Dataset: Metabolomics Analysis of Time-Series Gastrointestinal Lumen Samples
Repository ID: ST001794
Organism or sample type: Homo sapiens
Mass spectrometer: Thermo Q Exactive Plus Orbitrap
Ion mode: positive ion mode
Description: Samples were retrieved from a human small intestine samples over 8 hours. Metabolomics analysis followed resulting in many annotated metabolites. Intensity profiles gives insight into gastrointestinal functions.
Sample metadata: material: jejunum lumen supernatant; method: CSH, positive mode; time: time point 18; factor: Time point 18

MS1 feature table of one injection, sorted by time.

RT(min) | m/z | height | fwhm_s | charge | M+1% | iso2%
2.75 | 417.2003 | 3.7e5 | 3 | 1 | 22 | -
2.75 | 547.1590 | 2.1e5 | 4 | - | - | -
2.75 | 322.2751 | 1.2e5 | 3 | - | - | -
2.75 | 140.0687 | 1.1e5 | 3 | - | - | -
2.76 | 411.1835 | 2.6e5 | 4 | 1 | 31 | -
2.76 | 343.1958 | 2.0e5 | 4 | - | - | -
2.76 | 196.1809 | 2.0e5 | 24 | - | - | -
2.76 | 198.1967 | 1.4e5 | 41 | - | - | -
2.76 | 359.3282 | 1.1e5 | 4 | - | - | -
2.76 | 584.4756 | 1.4e5 | 2 | - | - | -
2.77 | 135.1020 | 5.6e5 | 6 | 1 | 12 | -
2.78 | 214.0301 | 3.6e5 | 3 | - | - | -
2.78 | 144.9827 | 1.6e5 | 18 | - | - | -
2.79 | 225.2101 | 1.2e5 | 3 | - | - | -
2.79 | 424.8982 | 1.1e5 | 4 | - | - | -
2.79 | 540.4490 | 1.1e5 | 3 | - | - | -
2.79 | 414.3229 | 3.0e5 | 3 | 1 | 28 | -
2.79 | 196.1620 | 1.5e5 | 56 | - | - | -
2.79 | 442.3543 | 1.4e5 | 5 | 1 | 20 | -
2.79 | 496.4224 | 1.1e5 | 3 | - | - | -
2.79 | 466.8870 | 1.1e5 | 3 | - | - | -
2.79 | 420.8864 | 9.2e4 | 3 | - | - | -
2.80 | 435.2522 | 1.8e5 | 3 | - | - | -
2.80 | 414.8701 | 1.2e5 | 3 | - | - | -
2.81 | 288.9231 | 5.6e5 | 5 | - | - | -
2.81 | 356.9107 | 2.4e5 | 5 | - | - | -
2.81 | 278.8942 | 1.8e5 | 4 | - | - | -
2.81 | 252.0468 | 1.6e5 | 3 | - | - | -
2.81 | 314.3429 | 1.3e5 | 4 | - | - | -
2.81 | 398.8989 | 9.9e4 | 4 | - | - | -
2.82 | 362.9275 | 1.6e5 | 5 | - | - | -
2.82 | 430.9153 | 1.4e5 | 4 | - | - | -
2.82 | 452.3958 | 1.2e5 | 3 | - | - | -
2.82 | 346.8821 | 1.2e5 | 4 | - | - | -
2.82 | 318.2417 | 1.0e5 | 5 | - | - | -
2.82 | 460.2711 | 1.6e5 | 88 | - | - | -
2.83 | 167.1549 | 1.5e5 | 57 | - | - | -
2.84 | 214.1132 | 1.6e5 | 6 | - | - | -
2.84 | 591.1463 | 9.3e4 | 4 | - | - | -
2.85 | 214.1448 | 4.0e5 | 7 | - | - | -
2.85 | 455.1710 | 2.4e5 | 4 | 1 | 16 | -
2.85 | 214.0678 | 1.2e5 | 14 | - | - | -
2.85 | 260.1522 | 1.1e5 | 4 | - | - | -
2.86 | 236.1685 | 5.3e5 | 3 | - | - | -
2.86 | 387.1833 | 3.2e5 | 3 | 1 | 9 | -
2.86 | 743.5635 | 3.0e5 | 2 | - | - | -
2.86 | 357.3011 | 2.5e5 | 3 | - | - | -
2.86 | 140.0687 | 2.5e5 | 3 | - | - | -
2.86 | 765.5461 | 2.1e5 | 2 | - | - | -
2.86 | 325.2128 | 1.9e5 | 2 | - | - | -
2.86 | 393.2003 | 1.5e5 | 2 | - | - | -
2.86 | 395.2572 | 1.5e5 | 3 | - | - | -
2.86 | 689.4075 | 1.4e5 | 2 | 1 | 24 | -
2.86 | 319.1959 | 1.2e5 | 2 | - | - | -
2.86 | 359.3282 | 1.1e5 | 7 | - | - | -
2.86 | 210.0591 | 1.1e5 | 18 | - | - | -
2.86 | 336.2520 | 1.1e5 | 3 | - | - | -
2.86 | 196.1199 | 1.1e5 | 19 | - | - | -
2.86 | 757.3943 | 1.1e5 | 2 | - | - | -
2.86 | 447.2708 | 4.2e5 | 2 | 1 | 23 | -
2.86 | 496.3415 | 2.4e5 | 4 | 1 | 28 | -
2.86 | 374.3277 | 1.8e5 | 2 | - | - | -
2.86 | 515.3821 | 1.2e5 | 2 | - | - | -
2.86 | 529.1757 | 1.1e5 | 3 | - | - | -
2.86 | 308.2082 | 9.7e4 | 3 | - | - | -
2.88 | 523.1588 | 1.8e5 | 4 | - | - | -
2.88 | 298.2751 | 1.3e5 | 4 | - | - | -
2.88 | 164.9307 | 1.1e5 | 17 | - | - | -
2.89 | 143.1548 | 1.1e5 | 4 | - | - | -
2.89 | 198.1789 | 1.5e5 | 3 | - | - | -
2.89 | 666.2196 | 9.9e4 | 2 | - | - | -
2.90 | 1021.1325 | 1.1e5 | 3 | 2 | 117 | -
2.91 | 1012.6197 | 3.8e5 | 3 | 2 | 122 | -
2.91 | 664.2227 | 1.3e5 | 3 | - | - | -
2.92 | 209.1547 | 4.5e5 | 2 | - | - | -
2.92 | 244.1918 | 4.3e5 | 3 | - | - | -
2.92 | 424.2841 | 4.3e5 | 2 | 1 | 21 | -
2.92 | 459.4175 | 3.4e5 | 3 | 1 | 28 | -
2.92 | 444.3811 | 3.1e5 | 3 | - | - | -
2.92 | 208.1706 | 3.0e5 | 2 | - | - | -
2.92 | 173.1332 | 2.7e5 | 2 | - | - | -
2.92 | 175.1489 | 2.4e5 | 2 | - | - | -
2.92 | 191.1436 | 2.3e5 | 2 | - | - | -
2.92 | 193.1596 | 2.2e5 | 3 | - | - | -
2.92 | 417.3703 | 2.1e5 | 2 | - | - | -
2.92 | 227.2124 | 2.0e5 | 3 | - | - | -
2.92 | 211.1704 | 1.8e5 | 3 | - | - | -
2.92 | 236.1629 | 1.8e5 | 2 | - | - | -
2.92 | 158.0199 | 9.8e4 | 3 | - | - | -
2.92 | 434.0184 | 9.4e4 | 2 | - | - | -
2.93 | 266.1736 | 1.7e5 | 2 | - | - | -
2.93 | 266.1530 | 1.4e5 | 2 | - | - | -
2.93 | 159.0272 | 1.0e5 | 21 | - | - | -
2.93 | 356.9107 | 2.6e5 | 10 | - | - | -
2.93 | 252.0468 | 1.5e5 | 9 | - | - | -
2.93 | 554.1777 | 1.2e5 | 2 | - | - | -
2.93 | 196.2220 | 9.8e4 | 16 | - | - | -
2.93 | 140.9979 | 9.6e4 | 18 | - | - | -
2.94 | 220.9352 | 2.9e5 | 10 | - | - | -
2.94 | 278.8943 | 2.2e5 | 11 | - | - | -
